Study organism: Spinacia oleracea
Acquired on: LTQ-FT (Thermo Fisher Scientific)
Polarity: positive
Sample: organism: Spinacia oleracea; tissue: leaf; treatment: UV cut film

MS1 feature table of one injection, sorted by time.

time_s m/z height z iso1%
1227 649.795 5.8e4 - -
1227 595.478 5.8e4 - -
1227 906.636 5.6e4 2 70
1227 649.248 5.1e4 - -
1229 714.273 1.9e5 - -
1229 714.473 1.8e5 - -
1229 793.636 1.6e5 - -
1229 793.525 1.3e5 - -
1229 649.431 1.2e5 - -
1229 714.173 1.1e5 2 59
1229 892.840 1.0e5 - -
1229 649.613 1.0e5 1 5
1229 595.562 7.2e4 - -
1229 793.970 6.7e4 - -
1229 793.302 4.7e4 1 21
1229 893.088 4.3e4 - -
1229 503.250 4.2e4 - -
1229 1019.816 4.0e4 - -
1229 892.341 3.9e4 1 37
1229 794.192 3.6e4 - -
1229 1020.102 3.5e4 - -
1230 714.373 1.6e5 - -
1230 714.573 1.1e5 - -
1230 793.858 9.2e4 - -
1230 892.591 8.4e4 - -
1230 892.716 7.9e4 - -
1230 714.774 4.8e4 1 22
1232 1171.339 1.0e5 1 50
1234 697.294 5.2e4 - -
1234 893.091 3.5e4 - -
1234 874.124 3.3e4 2 86
1236 235.181 1.2e5 - -
1236 625.360 4.9e4 1 35
1236 696.310 3.6e4 - -
1238 773.216 2.4e5 1 39
1244 803.224 9.0e6 1 27
1244 267.748 2.6e5 - -
1244 401.612 2.3e5 2 41
1244 401.620 1.2e5 - -
1244 593.246 1.1e5 1 26
1244 431.192 1.1e5 1 18
1244 671.184 9.9e4 1 31
1244 1395.470 6.3e4 - -
1244 610.273 5.5e4 1 25
1244 589.194 4.4e4 1 30
1244 691.061 3.1e4 - -
1250 657.167 6.7e5 1 26
1252 607.204 1.1e5 1 31
1256 643.370 2.6e5 1 35
1256 1047.337 4.9e4 - -
1256 1047.401 4.0e4 1 26
1256 685.163 3.7e4 - -
1256 1047.470 3.5e4 - -
1258 569.322 1.3e5 - -
1260 1009.284 5.5e5 1 43
1264 445.135 4.4e4 - -
1266 751.246 2.0e5 1 37
1266 607.204 1.3e5 1 33
1266 511.328 3.2e4 - -
1268 651.251 1.3e5 1 30
1268 633.240 9.0e4 1 31
1268 668.278 5.3e4 1 24
1270 467.159 1.1e5 1 17
1278 681.261 5.2e5 1 29
1278 519.208 1.9e5 1 25
1278 698.288 1.4e5 1 29
1278 235.181 1.0e5 1 18
1284 935.248 2.1e5 1 47
1284 1009.285 5.6e4 1 50
1284 493.193 3.3e4 - -
1291 425.093 6.2e4 - -
1291 631.225 5.5e4 1 26
1291 666.262 4.4e4 1 40
1291 711.360 3.6e4 1 35
1293 965.259 2.1e5 1 50
1295 699.179 3.5e4 - -
1297 235.181 1.4e5 - -
1297 633.240 1.1e5 1 28
1299 935.247 4.5e5 1 44
1301 451.218 2.1e5 1 20
1301 289.165 8.5e4 1 16
1301 468.245 8.0e4 1 28
1301 1201.386 4.0e4 1 58
1301 902.434 3.3e4 - -
1303 649.235 5.9e4 1 38
1309 840.258 4.7e4 1 43
1315 965.257 1.9e6 1 38
1315 482.627 1.0e5 2 31
1317 969.180 1.6e5 2 93
1317 969.431 1.5e5 1 20
1317 837.248 1.5e5 1 43
1317 235.181 1.3e5 1 17
1317 969.930 8.8e4 - -
1319 671.182 2.6e6 1 25
1319 335.591 9.9e4 2 21
1319 968.930 7.8e4 - -
1319 223.732 4.3e4 - -
1321 593.246 3.4e4 - -
1322 649.235 9.5e5 1 28
1322 958.679 1.0e5 2 69
